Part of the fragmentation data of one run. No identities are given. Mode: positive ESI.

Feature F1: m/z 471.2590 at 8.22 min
81.070[4]
107.090[4]
109.098[4]
121.062[3]
125.098[4]
127.156[4]
131.086[4]
132.094[6]
133.063[5]
139.020[4]
139.058[4]
145.049[8]
149.031[6]
155.133[3]
197.119[4]
204.034[24]
207.065[6]
229.137[8]
260.160[4]
268.265[100]
269.268[21]
297.053[3]
311.254[5]
325.160[5]
335.306[5]
337.187[5]
338.215[4]
349.113[8]
389.228[7]
390.273[4]
401.088[4]
411.239[7]
430.243[4]
432.202[4]
441.217[5]
453.187[5]

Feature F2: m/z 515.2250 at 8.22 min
57.070[8]
105.035[9]
119.093[20]
139.041[7]
140.110[13]
143.035[10]
145.051[13]
150.063[8]
161.141[26]
227.121[9]
235.165[8]
237.081[10]
238.113[9]
251.126[8]
270.042[12]
275.136[12]
345.170[7]
379.314[9]
393.154[9]
433.176[9]
433.193[32]
433.213[11]
434.187[29]
434.204[10]
454.222[9]
455.282[13]
457.276[9]
468.296[8]
471.192[100]
471.219[29]
472.180[11]
472.218[36]
473.201[10]
475.124[9]
488.130[9]
515.223[41]

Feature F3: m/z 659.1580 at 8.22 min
101.059[11]
109.102[20]
113.024[25]
113.033[11]
130.037[11]
132.056[15]
149.024[19]
171.004[19]
171.075[11]
173.054[14]
175.105[11]
204.137[12]
229.049[100]
247.097[26]
265.102[26]
265.113[35]
265.129[47]
322.105[15]
360.995[12]
361.125[11]
365.121[14]
413.115[16]
413.141[13]
414.109[14]
423.672[17]
492.167[16]
507.350[21]
511.163[58]
511.187[13]
512.157[19]
523.693[22]
535.121[17]
561.383[20]
600.288[12]
628.861[12]
641.420[12]

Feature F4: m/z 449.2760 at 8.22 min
111.087[1]
135.125[1]
165.130[1]
169.140[1]
179.069[1]
181.086[2]
189.129[2]
194.124[2]
195.066[1]
249.119[2]
249.146[2]
265.109[3]
268.263[100]
269.195[1]
269.264[16]
269.274[7]
270.269[1]
277.150[1]
277.173[1]
291.183[1]
294.281[1]
330.115[1]
333.167[1]
361.271[2]
362.166[1]
367.200[2]
368.231[1]
369.154[1]
388.331[1]
403.276[2]
404.186[1]
408.223[2]
413.178[1]
431.238[3]
431.266[2]
434.153[1]

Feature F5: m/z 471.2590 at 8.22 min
71.089[3]
129.095[7]
137.133[5]
143.029[11]
143.036[8]
145.051[8]
159.116[10]
189.050[14]
204.046[7]
207.064[15]
209.105[5]
228.997[4]
243.052[4]
265.107[3]
268.264[100]
269.270[15]
274.188[4]
286.117[5]
287.098[4]
325.180[4]
335.307[3]
335.316[5]
335.332[5]
339.232[4]
346.894[4]
349.171[7]
353.245[4]
356.101[6]
396.201[3]
398.159[3]
409.292[6]
413.276[4]
431.214[9]
431.233[3]
435.328[5]
471.254[15]

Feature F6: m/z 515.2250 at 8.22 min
79.055[12]
125.107[13]
143.042[10]
152.041[10]
179.999[9]
212.245[17]
219.151[11]
233.125[13]
238.145[11]
241.105[19]
241.163[16]
249.207[15]
261.088[11]
297.151[27]
313.237[14]
335.226[11]
344.164[10]
367.233[10]
367.256[24]
368.248[18]
372.155[14]
373.223[15]
414.251[9]
423.263[13]
433.206[32]
434.200[22]
439.370[11]
466.174[11]
468.251[14]
468.278[10]
471.193[55]
471.208[39]
473.211[11]
488.208[10]
491.146[9]
515.223[100]

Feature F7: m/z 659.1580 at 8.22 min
133.087[12]
149.020[12]
207.064[29]
226.150[17]
229.048[100]
230.045[10]
251.175[12]
265.109[39]
266.116[11]
269.084[11]
287.101[12]
293.146[12]
298.044[10]
330.159[10]
355.090[10]
359.273[14]
368.780[12]
369.197[12]
389.308[12]
413.126[19]
435.112[11]
453.116[65]
470.093[10]
471.157[23]
495.400[14]
509.306[11]
511.121[10]
511.160[72]
512.709[12]
513.340[11]
530.317[12]
539.404[12]
544.165[14]
544.273[13]
571.283[12]
615.306[10]

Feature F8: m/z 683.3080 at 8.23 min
97.069[4]
99.047[8]
123.029[4]
129.062[6]
139.105[4]
167.105[6]
183.101[4]
207.062[4]
209.126[4]
210.229[7]
227.137[7]
255.194[4]
278.145[4]
285.108[5]
305.126[4]
305.161[3]
333.199[7]
385.138[3]
387.167[5]
395.165[11]
402.166[5]
411.204[4]
413.091[4]
420.244[6]
422.876[5]
424.176[4]
475.090[5]
482.311[6]
486.693[5]
584.226[6]
609.306[4]
625.845[5]
637.118[4]
642.998[4]
648.853[5]
683.317[100]

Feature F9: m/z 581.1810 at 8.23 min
99.086[49]
144.074[42]
148.043[80]
149.021[63]
165.095[87]
184.080[34]
215.113[42]
221.121[43]
223.054[43]
229.047[38]
230.045[36]
237.065[36]
259.212[50]
269.199[38]
300.833[36]
316.702[42]
323.154[34]
335.145[34]
350.264[34]
353.244[100]
354.255[79]
365.161[41]
385.171[73]
397.205[39]
398.944[39]
403.099[39]
404.105[34]
412.292[96]
419.304[34]
435.120[43]
455.038[41]
501.300[47]
509.260[55]
521.275[46]
541.349[39]
546.410[43]

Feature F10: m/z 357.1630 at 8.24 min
86.096[9]
99.050[8]
101.119[7]
107.079[11]
109.108[11]
111.048[7]
121.099[14]
125.099[13]
133.067[9]
135.120[21]
145.081[8]
145.107[14]
149.103[15]
163.113[98]
163.120[22]
164.114[10]
164.124[8]
165.011[10]
168.000[17]
173.108[9]
191.108[100]
205.122[25]
206.128[8]
219.098[7]
219.109[23]
225.109[8]
225.118[8]
231.068[9]
261.110[7]
269.117[11]
269.228[7]
271.124[7]
271.140[10]
305.121[12]
317.180[10]
317.253[10]

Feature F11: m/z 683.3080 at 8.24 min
127.077[5]
133.081[5]
181.081[4]
184.076[6]
207.061[6]
227.181[5]
252.120[8]
259.064[5]
308.083[5]
318.127[5]
329.079[5]
335.105[5]
338.162[7]
339.179[5]
357.131[10]
387.170[5]
430.231[6]
432.183[5]
469.173[13]
470.207[5]
547.342[5]
553.744[7]
566.345[5]
579.279[7]
585.413[5]
624.398[4]
625.225[7]
626.378[5]
637.076[5]
638.318[8]
665.366[5]
666.229[5]
666.356[7]
676.001[5]
683.318[100]

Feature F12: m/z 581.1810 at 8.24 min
97.070[30]
137.130[20]
153.091[21]
192.144[23]
207.070[28]
215.138[29]
229.047[100]
268.044[30]
275.165[29]
305.115[45]
309.179[26]
335.141[30]
357.132[35]
367.113[31]
367.219[21]
381.102[27]
393.166[22]
395.071[86]
403.105[61]
411.276[21]
436.874[29]
438.265[31]
455.293[40]
470.297[20]
482.209[23]
482.224[20]
493.179[66]
496.062[22]
503.342[24]
520.209[20]
521.202[22]
521.238[23]
523.151[28]
561.222[23]
562.260[24]
563.302[50]

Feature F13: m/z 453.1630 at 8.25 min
114.094[36]
121.103[17]
123.119[21]
133.097[17]
142.159[17]
143.070[24]
149.026[17]
163.079[25]
175.131[29]
190.070[34]
190.171[22]
195.141[36]
203.186[41]
206.992[17]
232.104[30]
233.088[33]
244.146[21]
251.069[19]
261.074[19]
267.133[20]
289.148[25]
303.123[100]
346.243[27]
364.199[19]
371.293[22]
372.660[19]
379.257[17]
391.222[31]
391.324[22]
396.261[19]
407.260[19]
411.243[19]
412.209[32]
436.124[32]
436.235[27]
436.335[58]

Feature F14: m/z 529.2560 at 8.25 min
95.088[40]
109.105[70]
118.069[33]
149.033[44]
191.185[30]
199.123[37]
227.140[74]
263.140[32]
291.138[30]
293.112[71]
301.149[35]
306.205[59]
310.081[30]
311.129[100]
319.068[54]
319.120[32]
333.273[35]
341.123[33]
371.172[51]
383.162[39]
386.322[41]
393.851[87]
402.360[33]
415.269[74]
421.232[34]
430.204[62]
435.123[52]
443.949[51]
469.311[32]
477.298[34]
488.192[57]
488.256[32]
489.285[50]
493.218[70]
494.332[32]
503.276[45]

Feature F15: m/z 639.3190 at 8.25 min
114.091[36]
211.103[34]
225.162[83]
228.107[31]
235.067[75]
257.115[71]
267.083[33]
280.949[99]
304.679[40]
309.944[46]
309.999[35]
314.149[49]
328.259[29]
339.165[40]
353.199[35]
360.159[31]
361.215[33]
369.126[29]
380.244[53]
407.175[34]
434.257[30]
437.206[45]
460.362[31]
472.159[34]
491.808[30]
494.309[37]
497.674[80]
516.405[100]
530.721[40]
550.329[29]
577.893[43]
580.334[35]
611.334[30]
618.882[30]
621.344[49]
622.289[46]

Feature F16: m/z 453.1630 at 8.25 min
108.038[52]
123.079[32]
128.110[81]
145.117[35]
145.129[71]
150.139[41]
153.050[38]
209.087[35]
209.107[42]
213.127[60]
224.074[36]
228.103[35]
245.192[35]
253.190[36]
265.125[36]
268.256[35]
274.060[49]
286.153[35]
303.126[48]
323.158[36]
335.203[33]
337.225[47]
343.205[38]
344.154[38]
351.205[35]
393.258[54]
395.168[49]
395.276[41]
408.215[36]
410.250[60]
412.208[100]
413.122[68]
413.156[48]
413.280[35]
418.224[33]
436.220[35]

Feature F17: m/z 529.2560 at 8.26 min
100.109[53]
114.092[51]
127.116[61]
169.103[34]
193.122[39]
201.134[62]
210.113[34]
239.085[53]
240.061[39]
247.096[54]
250.117[31]
253.210[83]
254.131[48]
256.264[49]
258.189[30]
266.114[43]
273.106[43]
274.117[31]
277.084[100]
293.021[42]
317.034[36]
344.287[31]
364.939[35]
369.231[38]
374.283[47]
376.057[31]
381.157[34]
401.219[31]
430.150[31]
433.278[48]
447.116[39]
463.242[44]
483.222[70]
485.277[35]
489.201[32]
489.790[35]

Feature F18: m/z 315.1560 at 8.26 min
107.054[11]
107.087[53]
120.083[10]
121.062[17]
131.050[52]
132.052[36]
135.079[25]
135.122[16]
142.074[20]
145.068[8]
149.026[13]
149.094[10]
150.064[9]
156.071[10]
158.109[10]
163.102[21]
163.114[100]
166.043[8]
169.111[10]
172.118[13]
176.043[11]
178.086[8]
183.121[19]
191.104[60]
191.121[17]
202.096[10]
205.062[8]
210.132[9]
212.140[24]
245.169[10]
246.231[11]
251.122[12]
256.123[11]
271.156[8]
275.142[35]
287.112[22]

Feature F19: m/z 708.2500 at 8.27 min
60.914[11]
123.092[11]
180.004[14]
208.071[17]
235.094[10]
243.097[11]
265.111[16]
296.149[24]
297.150[16]
350.267[23]
376.914[20]
430.242[19]
441.235[10]
453.184[11]
457.246[10]
482.079[16]
487.324[19]
512.157[13]
538.348[18]
546.082[13]
557.626[16]
562.292[14]
571.625[14]
609.146[24]
609.175[24]
610.172[20]
649.214[14]
650.353[19]
663.353[12]
665.330[12]
667.359[12]
668.326[12]
670.287[100]
690.257[17]
699.385[16]
702.983[16]

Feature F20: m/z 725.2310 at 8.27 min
133.082[1]
167.108[2]
189.060[1]
194.087[2]
197.083[1]
201.890[2]
207.052[2]
207.062[1]
219.069[2]
251.129[1]
348.262[2]
363.099[1]
363.132[2]
365.376[1]
376.291[1]
421.822[2]
434.236[1]
471.027[2]
481.256[2]
490.057[2]
511.149[3]
511.166[1]
553.236[2]
634.405[2]
651.286[2]
663.336[1]
666.193[1]
678.322[2]
679.239[3]
689.338[2]
695.834[2]
700.891[1]
708.322[2]
716.833[3]
723.285[2]
725.238[100]

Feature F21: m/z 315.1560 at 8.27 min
91.058[15]
93.067[23]
103.055[100]
104.060[16]
115.037[24]
121.027[16]
123.078[15]
131.044[51]
131.054[71]
132.048[23]
132.057[25]
135.042[27]
135.119[45]
136.051[16]
138.093[27]
149.065[14]
150.092[15]
152.111[15]
161.060[25]
163.107[73]
163.115[43]
165.166[14]
188.919[15]
191.099[22]
191.106[56]
191.115[50]
202.097[22]
203.112[32]
228.171[15]
230.093[22]
231.201[20]
288.110[14]
298.180[18]
298.192[18]
298.228[30]
300.267[21]

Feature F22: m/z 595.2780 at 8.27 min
82.067[29]
91.045[26]
111.041[27]
133.091[44]
140.062[26]
144.076[30]
149.024[34]
208.069[28]
211.101[27]
244.137[30]
263.125[73]
265.113[45]
266.119[28]
268.137[29]
291.001[40]
303.129[35]
305.156[47]
313.216[39]
317.093[39]
349.135[31]
362.168[59]
367.171[26]
377.752[40]
385.218[31]
387.310[26]
410.162[27]
419.154[36]
484.320[27]
485.456[27]
507.987[33]
527.287[34]
536.296[29]
559.304[34]
577.360[48]
577.409[42]
595.270[100]

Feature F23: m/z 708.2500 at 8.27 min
99.045[5]
115.078[3]
127.114[3]
140.128[5]
156.099[3]
207.070[6]
285.151[4]
287.153[4]
388.712[5]
411.212[4]
416.277[4]
439.181[5]
448.275[4]
465.312[4]
485.089[3]
511.158[5]
520.142[4]
529.671[3]
533.176[3]
537.179[5]
563.358[3]
567.511[3]
601.318[4]
609.142[14]
609.166[14]
609.183[4]
610.149[3]
610.172[16]
629.231[4]
654.355[3]
663.363[3]
680.384[4]
691.418[4]
691.717[4]
708.257[100]

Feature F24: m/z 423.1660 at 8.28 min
101.064[29]
121.066[21]
133.062[37]
133.069[29]
149.021[21]
162.132[21]
164.084[23]
166.065[25]
203.015[33]
231.022[21]
232.092[21]
237.103[26]
240.230[100]
250.258[23]
261.209[24]
267.148[26]
279.204[38]
289.141[32]
295.175[36]
295.710[29]
297.135[32]
301.176[25]
307.158[39]
307.225[28]
323.148[22]
325.182[22]
349.250[25]
352.193[27]
366.195[22]
373.126[21]
382.101[27]
383.212[59]
396.256[31]
405.256[42]
406.221[23]
406.257[23]

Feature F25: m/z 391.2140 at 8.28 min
97.005[46]
112.050[54]
113.109[63]
124.078[69]
152.115[52]
155.084[75]
161.137[50]
167.034[44]
186.137[52]
206.082[46]
213.074[54]
215.159[98]
221.045[54]
225.035[58]
227.138[46]
229.072[98]
246.158[46]
247.073[58]
248.075[44]
250.176[50]
261.147[81]
266.220[69]
274.218[44]
291.175[100]
294.251[48]
303.237[81]
304.234[54]
307.136[56]
309.231[46]
331.235[54]
333.184[50]
351.167[48]
355.345[46]
373.227[98]
373.238[52]
374.238[83]

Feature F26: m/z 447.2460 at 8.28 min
81.066[51]
101.066[54]
111.077[48]
125.093[29]
149.025[25]
154.068[48]
196.159[75]
203.112[27]
204.070[28]
204.185[37]
205.107[26]
205.163[28]
206.130[25]
210.070[36]
221.237[37]
223.133[37]
259.192[26]
263.089[29]
272.067[25]
281.173[25]
282.075[25]
293.115[25]
303.165[26]
319.155[64]
336.213[28]
341.222[38]
351.227[25]
355.269[37]
361.176[26]
368.251[29]
368.318[27]
369.281[100]
384.127[26]
388.218[31]
390.137[27]
430.293[75]

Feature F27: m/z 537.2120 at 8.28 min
128.064[2]
172.134[3]
203.154[6]
207.082[3]
217.106[4]
277.040[3]
293.137[3]
297.160[6]
308.299[3]
317.168[4]
327.141[3]
335.256[3]
336.182[3]
339.227[4]
357.262[59]
358.256[6]
358.266[4]
387.225[6]
411.278[5]
411.293[5]
435.285[4]
439.135[2]
439.232[4]
439.266[100]
440.277[30]
456.139[3]
456.180[4]
457.268[5]
457.296[10]
472.683[4]
478.188[4]
510.394[5]
519.266[3]
519.297[6]
528.262[3]
537.208[3]

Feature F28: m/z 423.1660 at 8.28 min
106.039[37]
119.099[100]
124.992[28]
125.062[51]
128.152[30]
145.035[40]
172.113[30]
179.151[99]
204.986[39]
209.105[29]
226.158[45]
229.018[41]
240.231[29]
252.100[60]
265.166[33]
273.116[38]
295.146[30]
300.185[37]
301.200[51]
308.224[29]
311.198[38]
314.115[30]
316.060[34]
319.920[62]
323.022[32]
335.252[55]
341.161[67]
342.321[60]
352.189[29]
380.234[32]
381.124[55]
382.190[44]
393.361[44]
393.995[44]
405.362[63]
415.129[32]

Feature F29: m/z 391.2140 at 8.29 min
77.043[20]
107.089[23]
112.094[17]
114.068[17]
123.117[18]
129.062[29]
150.095[67]
165.059[20]
180.991[23]
195.113[37]
195.147[21]
217.118[36]
253.160[18]
254.155[18]
271.170[20]
279.289[24]
282.089[24]
292.052[20]
292.111[18]
301.205[20]
303.219[27]
303.230[63]
306.225[45]
310.160[20]
331.187[20]
333.222[32]
350.250[49]
351.177[18]
351.231[21]
351.256[19]
355.203[20]
373.224[18]
373.244[100]
374.242[36]
374.263[27]
391.216[81]

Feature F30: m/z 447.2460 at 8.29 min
108.058[25]
109.100[48]
111.079[39]
123.083[22]
131.054[34]
171.126[64]
177.021[36]
179.082[29]
207.102[28]
208.166[25]
220.109[33]
232.039[22]
246.203[22]
256.170[30]
267.170[23]
278.114[28]
278.157[52]
284.106[22]
305.127[28]
308.119[55]
320.258[46]
321.187[37]
330.281[25]
334.256[24]
346.155[23]
358.272[23]
371.224[36]
383.155[23]
386.169[24]
389.236[24]
391.171[50]
401.196[22]
407.174[22]
407.246[51]
416.252[27]
447.247[100]

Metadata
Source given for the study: cover crops
Preparation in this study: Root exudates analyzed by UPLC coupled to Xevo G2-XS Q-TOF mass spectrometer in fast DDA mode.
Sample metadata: material: root exudate
Data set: CoverCrop RootExudates LCMS/MS DDA
MassIVE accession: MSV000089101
